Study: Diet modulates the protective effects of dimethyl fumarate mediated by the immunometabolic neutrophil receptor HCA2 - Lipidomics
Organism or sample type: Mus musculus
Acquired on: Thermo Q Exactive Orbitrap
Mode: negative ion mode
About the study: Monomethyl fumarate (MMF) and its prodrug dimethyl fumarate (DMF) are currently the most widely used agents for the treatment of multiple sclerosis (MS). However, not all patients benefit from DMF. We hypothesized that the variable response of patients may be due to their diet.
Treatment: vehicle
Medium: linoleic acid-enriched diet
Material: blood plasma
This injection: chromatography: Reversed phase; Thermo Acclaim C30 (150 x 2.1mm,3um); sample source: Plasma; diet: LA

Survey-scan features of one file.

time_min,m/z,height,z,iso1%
7.19,952.476,3.0e5,1,62
7.19,984.519,2.2e5,1,52
7.19,1020.464,2.2e5,1,42
7.19,845.518,1.9e5,-,-
7.19,1088.452,1.4e5,1,49
7.19,1153.475,8.9e4,-,-
7.19,678.472,8.4e4,-,-
7.19,1120.494,8.4e4,-,-
7.19,1156.442,8.3e4,-,-
7.19,803.509,7.2e4,-,-
7.19,1603.070,5.9e4,-,-
7.24,1151.706,6.2e5,1,69
7.24,1474.827,5.4e5,1,79
7.24,1127.707,5.0e5,1,52
7.24,1081.701,4.5e5,-,-
7.24,645.511,3.9e5,1,45
7.24,1552.059,2.2e5,1,92
7.24,1620.045,2.1e5,-,-
7.24,1503.046,1.7e5,-,-
7.24,1688.036,1.4e5,1,107
7.24,1570.031,1.4e5,-,-
7.24,1499.080,1.4e5,-,-
7.24,1235.687,1.3e5,-,-
7.24,1542.813,1.3e5,-,-
7.24,1756.022,1.1e5,1,77
7.24,1707.016,1.1e5,-,-
7.24,1569.076,6.1e4,-,-
7.24,860.528,5.7e4,-,-
7.24,1053.510,5.6e4,-,-
7.29,716.534,1.1e6,1,44
7.29,934.505,8.7e5,1,50
7.29,1002.492,6.1e5,1,47
7.29,1070.480,4.4e5,1,44
7.29,1396.795,4.2e5,1,89
7.29,630.478,3.6e5,1,41
7.29,1287.743,3.0e5,1,68
7.29,819.517,2.8e5,-,-
7.29,1138.468,2.0e5,1,63
7.29,873.671,1.6e5,1,48
7.29,744.483,1.5e5,-,-
7.29,951.493,7.6e4,-,-
7.29,1824.013,5.7e4,-,-
7.34,634.445,3.7e5,1,32
7.34,760.493,3.5e5,1,53
7.34,719.488,1.8e5,1,43
7.34,1628.092,1.1e5,-,-
7.34,1851.028,6.3e4,-,-
7.39,814.541,1.0e6,1,39
7.39,592.435,8.9e5,1,35
7.39,960.520,7.7e5,1,50
7.39,1010.536,7.0e5,1,57
7.39,1028.507,3.7e5,1,66
7.39,1078.523,3.6e5,1,67
7.39,771.566,2.6e5,1,56
7.39,1096.494,2.4e5,1,60
7.39,1146.511,2.1e5,1,57
7.39,1654.109,1.6e5,1,103
7.39,1876.042,1.5e5,1,90
7.39,1596.049,1.4e5,1,109
7.39,1578.073,1.3e5,1,85
7.39,1664.039,1.3e5,1,70
7.39,1714.051,1.3e5,1,103
7.39,1214.497,1.2e5,-,-
7.39,888.576,1.2e5,-,-
7.39,1646.064,1.1e5,1,110
7.39,1422.811,1.0e5,1,87
7.39,1732.020,1.0e5,-,-
7.39,503.408,9.8e4,-,-
7.39,864.532,9.8e4,-,-
7.39,828.558,8.7e4,-,-
7.39,1696.080,8.4e4,-,-
7.43,721.551,7.3e5,1,35
7.43,818.556,6.6e5,1,48
7.43,1604.090,4.8e5,1,109
7.43,1622.060,4.5e5,1,88
7.43,660.461,4.3e5,1,39
7.43,1672.080,4.0e5,1,107
7.43,661.529,3.7e5,-,-
7.43,1740.067,3.0e5,1,110
7.43,1758.039,2.9e5,1,73
7.43,1808.054,1.8e5,1,99
7.43,1528.060,1.6e5,1,117
7.43,482.429,1.5e5,-,-
7.43,1478.041,1.2e5,-,-
7.43,1894.015,8.2e4,1,131
7.43,1546.033,8.0e4,-,-
7.43,758.535,7.7e4,-,-
7.43,2471.591,7.4e4,-,-
7.49,831.503,1.0e6,1,53
7.49,978.491,9.0e5,1,59
7.49,1572.045,7.0e5,1,97
7.49,842.556,6.9e5,1,49
7.49,1046.478,6.5e5,1,47
7.49,1640.034,6.1e5,1,106
7.49,1554.074,5.6e5,1,103
7.49,949.508,4.5e5,-,-
7.49,820.515,3.8e5,1,36
7.49,788.548,3.7e5,-,-
7.49,1708.020,3.5e5,1,105
7.49,1690.051,3.4e5,1,92
7.49,1114.466,3.4e5,-,-
7.49,1776.008,2.8e5,1,100
7.49,1182.452,2.2e5,-,-
7.49,927.537,1.8e5,1,62
7.49,1826.025,1.3e5,1,107
7.49,1843.998,1.3e5,1,103
7.49,715.458,1.2e5,-,-
7.49,992.505,1.1e5,-,-
7.49,2420.570,1.1e5,-,-
7.49,871.587,1.1e5,-,-
7.49,995.479,9.4e4,-,-
7.49,954.533,9.2e4,-,-
7.49,362.167,8.8e4,-,-
7.49,1221.460,5.6e4,-,-
7.54,1472.826,7.0e5,1,85
7.54,782.534,7.5e4,-,-
7.60,632.493,7.1e5,-,-
7.60,781.488,6.4e5,1,49
7.60,1530.073,5.4e5,1,114
7.60,705.555,4.9e5,-,-
7.60,1372.794,4.2e5,1,70
7.60,1598.060,3.3e5,1,114
7.60,1666.053,2.8e5,1,110
7.60,795.519,2.7e5,1,77
7.60,868.570,2.2e5,1,40
7.60,1734.038,1.9e5,1,107
7.60,846.587,1.7e5,-,-
7.60,614.482,1.7e5,-,-
7.60,1784.056,1.4e5,1,95
7.60,1802.028,1.0e5,-,-
7.60,1870.017,7.8e4,-,-
7.66,1271.747,9.9e5,1,73
7.66,1004.507,6.3e5,1,65
7.66,924.577,5.7e5,1,53
7.66,907.535,5.2e5,-,-
7.66,1556.086,4.8e5,1,130
7.66,836.546,4.8e5,1,60
7.66,1580.089,3.9e5,1,103
7.66,361.163,3.5e5,-,-
7.66,844.571,3.4e5,1,50
7.66,1624.072,3.4e5,1,143
7.66,1072.494,2.8e5,-,-
7.66,1648.079,2.7e5,1,99
7.66,1692.062,2.6e5,1,128
7.66,1716.066,2.5e5,-,-
7.66,788.517,2.3e5,-,-
7.66,1761.053,2.1e5,-,-
7.66,1140.480,2.0e5,-,-
7.66,1559.095,1.9e5,-,-
7.66,1828.037,1.1e5,1,112
7.66,1946.040,8.9e4,-,-
7.66,2539.583,8.1e4,1,103
7.66,1896.026,8.0e4,1,99
7.66,2421.581,6.6e4,-,-
7.72,1606.105,7.6e5,1,126
7.72,1054.523,7.4e5,1,62
7.72,1656.124,6.2e5,1,98
7.72,1674.095,6.1e5,1,95
7.72,1724.110,4.8e5,-,-
7.72,1742.074,4.5e5,1,116
7.72,875.493,3.8e5,-,-
7.72,1122.511,3.8e5,1,68
7.72,864.576,3.6e5,-,-
7.72,1810.067,2.7e5,1,109
7.72,840.531,2.4e5,1,69
7.72,894.587,2.0e5,-,-
7.72,1190.497,1.9e5,-,-
7.72,895.590,1.9e5,-,-
7.72,1878.050,1.8e5,1,117
7.72,745.504,1.5e5,1,49
7.72,976.506,1.3e5,-,-
7.72,2430.623,1.0e5,-,-
7.72,1852.038,9.7e4,1,128
7.78,686.477,6.1e5,-,-
7.78,862.562,3.4e5,1,56
7.78,1630.108,2.5e5,1,81
7.78,1698.096,1.7e5,1,88
7.84,1663.080,7.5e5,1,95
7.84,703.540,6.9e5,1,41
7.84,1681.047,5.9e5,1,93
7.84,1129.470,4.5e5,-,-
7.84,808.550,4.1e5,-,-
7.84,1731.069,3.8e5,1,125
7.84,1749.036,3.5e5,1,109
7.84,795.559,3.2e5,-,-
7.84,1591.084,3.1e5,-,-
7.84,583.494,2.9e5,-,-
7.84,769.544,2.7e5,-,-
7.84,1799.056,2.3e5,1,108
7.84,1819.032,2.0e5,-,-
7.84,1885.012,1.9e5,-,-
7.84,1867.044,1.7e5,1,83
7.84,917.479,1.7e5,-,-
7.84,2629.569,1.2e5,-,-
7.88,602.483,9.3e5,-,-
7.88,1061.482,9.0e5,1,51
7.88,1613.060,8.5e5,1,119
7.88,762.532,6.9e5,-,-
7.88,1718.061,6.5e5,-,-
7.88,1637.062,3.8e5,1,125
7.88,2521.583,2.9e5,1,54
7.88,1705.051,2.8e5,1,104
7.88,771.518,2.8e5,1,57
7.88,2519.576,2.5e5,-,-
7.88,939.522,2.0e5,-,-
7.88,1741.033,2.0e5,-,-
7.88,702.509,1.6e5,-,-
7.88,2496.585,1.6e5,1,100
7.88,2473.603,1.2e5,-,-
7.88,2623.563,1.2e5,-,-
7.88,2572.572,1.1e5,-,-
7.88,2632.550,8.6e4,-,-
7.94,1582.103,8.2e5,-,-
7.94,1707.064,8.2e5,1,109
7.94,1775.050,6.3e5,1,91
7.94,1109.695,4.9e5,1,76
7.94,712.493,4.6e5,1,36
7.94,1063.690,4.0e5,-,-
7.94,816.532,3.9e5,1,52
7.94,1584.112,3.1e5,-,-
7.94,1843.036,2.6e5,1,133
7.94,2420.625,2.5e5,-,-
7.94,826.627,2.4e5,-,-
7.94,2556.594,1.8e5,-,-
7.94,2545.580,1.8e5,1,72
7.94,1911.024,1.7e5,-,-
7.94,2589.575,1.6e5,1,82
7.94,2600.582,1.4e5,-,-
7.94,2658.566,1.0e5,-,-
7.94,2681.565,1.0e5,1,107
7.94,2643.584,9.4e4,-,-
7.94,2684.564,8.5e4,1,105
7.98,1665.093,1.1e6,1,104
7.98,693.472,9.2e5,1,40
7.98,1676.108,8.7e5,1,108
7.98,1744.092,6.7e5,1,84
7.98,1019.510,6.4e5,1,48
7.98,1733.080,5.7e5,1,105
7.98,840.578,5.4e5,1,52
7.98,1801.067,3.4e5,1,87
7.98,1812.083,3.3e5,1,98
7.98,1768.090,2.6e5,1,102
7.98,843.553,2.3e5,-,-
7.98,1869.050,2.0e5,1,89
7.98,1720.085,1.8e5,-,-
7.98,2583.611,1.7e5,-,-
7.98,752.524,1.5e5,-,-
7.98,908.565,1.4e5,-,-
7.98,2615.587,1.3e5,-,-
7.98,2550.626,1.1e5,-,-
7.98,1980.021,1.1e5,-,-
7.98,558.461,9.4e4,-,-
7.98,2637.590,7.3e4,-,-
8.05,684.542,9.8e5,-,-
8.05,762.506,8.4e5,-,-
8.05,1030.523,7.8e5,1,61
8.05,1616.081,5.8e5,1,46
8.05,782.499,4.5e5,-,-
8.05,1098.511,4.3e5,1,57
8.05,708.520,3.9e5,1,44
8.05,1087.497,3.3e5,1,61
8.05,1684.058,2.7e5,-,-
8.05,1751.037,2.5e5,1,104
8.05,1155.485,2.0e5,-,-
8.05,1880.068,1.6e5,1,103
8.05,1820.035,1.6e5,-,-
8.05,1589.063,1.6e5,-,-
8.05,405.189,1.4e5,-,-
8.05,648.498,1.1e5,-,-
8.05,509.458,9.8e4,-,-
8.11,969.494,6.3e5,1,50
8.11,719.488,5.9e5,1,42
8.11,968.564,3.6e5,1,68
8.11,1166.498,2.2e5,1,64
8.11,1234.485,1.3e5,-,-
8.11,734.533,1.3e5,-,-
8.17,838.561,1.1e6,1,51
8.17,1474.842,4.3e5,1,79
8.17,1036.551,2.1e5,-,-
8.17,1080.539,1.6e5,-,-
8.23,784.551,8.6e5,1,46
8.23,1004.508,8.1e5,1,55
8.23,888.502,4.6e5,-,-
8.23,1072.495,4.4e5,1,58
8.23,845.519,3.7e5,-,-
8.23,927.525,3.3e5,-,-
8.28,1221.781,8.9e5,1,77
8.28,728.524,7.5e5,1,41
8.28,856.533,4.1e5,-,-
8.28,1625.076,3.8e5,-,-
8.28,1693.069,3.1e5,1,49
8.28,1786.070,2.0e5,1,93
8.28,1761.055,1.9e5,-,-
8.28,1855.058,1.4e5,-,-
8.28,1829.046,1.3e5,1,86
8.28,872.597,9.1e4,-,-
8.32,1054.523,5.8e5,1,68
8.32,1674.094,5.3e5,1,122
8.32,1700.114,4.7e5,1,87
8.32,1742.081,4.1e5,-,-
8.32,810.566,2.7e5,-,-
8.32,1570.107,1.1e5,-,-
8.38,1632.119,9.8e5,1,112
8.38,2531.657,6.1e5,1,84
8.38,1792.092,5.6e5,1,112
8.38,2495.652,5.3e5,1,69
8.38,2310.669,4.1e5,-,-
8.38,2437.673,2.0e5,1,137
8.38,1594.103,2.0e5,-,-
8.38,1757.088,1.7e5,1,115
8.38,2481.657,1.7e5,-,-
8.38,933.566,1.5e5,-,-
8.43,894.587,1.1e6,1,63
8.43,2461.668,1.0e6,1,167
8.43,761.584,9.9e5,-,-
8.43,602.483,8.9e5,1,43
8.43,1503.110,8.5e5,1,89
8.43,840.532,8.0e5,1,48
8.43,1689.101,7.5e5,1,106
8.43,688.493,7.1e5,-,-
8.43,1529.130,5.9e5,1,88
8.43,867.549,4.2e5,-,-
8.43,2336.684,3.6e5,-,-
8.43,737.538,3.2e5,-,-
8.43,2431.651,2.2e5,-,-
8.43,1544.095,2.1e5,-,-
8.43,2403.669,1.9e5,-,-
8.43,2598.643,1.9e5,-,-
8.43,1620.117,1.8e5,-,-
8.43,1598.122,1.7e5,-,-
8.49,745.504,8.0e5,1,66
8.49,2488.686,6.2e5,1,78
8.49,1750.121,5.9e5,1,126
8.49,2384.686,5.6e5,1,119
8.49,1647.127,4.7e5,-,-
8.49,2453.674,4.6e5,-,-
8.49,1624.075,3.8e5,-,-
8.49,1665.097,3.6e5,1,89
8.49,2328.638,2.3e5,-,-
8.56,846.587,1.0e6,1,45
8.56,1708.152,7.5e5,-,-
8.56,890.593,5.0e5,-,-
8.56,1012.550,4.2e5,1,51
8.56,2364.656,2.6e5,-,-
8.56,1499.075,2.5e5,-,-
8.56,2456.653,2.3e5,-,-
8.56,1456.054,2.1e5,1,115
8.56,1630.103,1.4e5,-,-
8.62,818.518,7.7e5,1,41
8.62,1650.085,5.3e5,1,91
8.68,1424.826,1.0e6,1,77
8.68,909.551,5.5e5,-,-
8.68,1547.093,3.8e5,-,-
8.68,2313.654,3.6e5,-,-
8.68,2381.643,2.7e5,-,-
8.73,713.560,1.0e6,-,-
8.73,902.592,6.8e5,1,56
8.73,1564.198,6.5e5,1,83
8.73,2357.640,5.5e5,-,-
8.73,1602.081,3.8e5,-,-
8.73,1554.072,3.2e5,-,-
8.79,2315.650,6.6e5,1,109
8.79,1532.084,6.3e5,1,100
8.79,2407.646,5.6e5,1,110
8.79,962.538,4.1e5,-,-
8.79,1537.115,2.4e5,-,-
8.85,767.486,9.8e5,1,40
8.85,2457.654,8.2e5,1,180
8.85,843.549,4.8e5,-,-
8.85,2433.665,3.5e5,1,152
8.85,2330.661,3.0e5,-,-
8.92,1549.123,9.4e5,-,-
8.92,2483.672,5.7e5,-,-
8.92,896.602,5.5e5,-,-
8.92,1571.092,4.3e5,-,-
8.92,1746.102,2.2e5,-,-
8.92,908.564,2.2e5,-,-
8.98,1498.108,9.5e5,1,83
9.04,2309.670,2.4e5,-,-
9.09,257.637,1.1e6,-,-
9.09,257.748,8.1e5,-,-
9.09,2375.650,7.8e5,1,89
9.09,1507.146,7.5e5,-,-
9.09,689.560,7.4e5,-,-
9.09,279.233,7.1e5,-,-
9.09,2331.678,4.5e5,1,121
9.15,883.536,1.0e6,-,-
9.15,559.474,1.0e6,-,-
9.15,810.526,9.6e5,-,-
9.15,1643.112,9.4e5,1,108
9.15,819.550,9.3e5,1,44
9.15,832.542,8.6e5,-,-
9.15,343.994,7.9e5,-,-
9.15,557.457,6.8e5,-,-
9.15,1600.151,6.5e5,-,-
9.15,260.527,4.5e5,-,-
9.15,260.415,3.4e5,-,-
9.15,2400.667,3.3e5,-,-
9.15,1577.112,3.2e5,-,-
9.22,2411.670,8.0e5,1,134
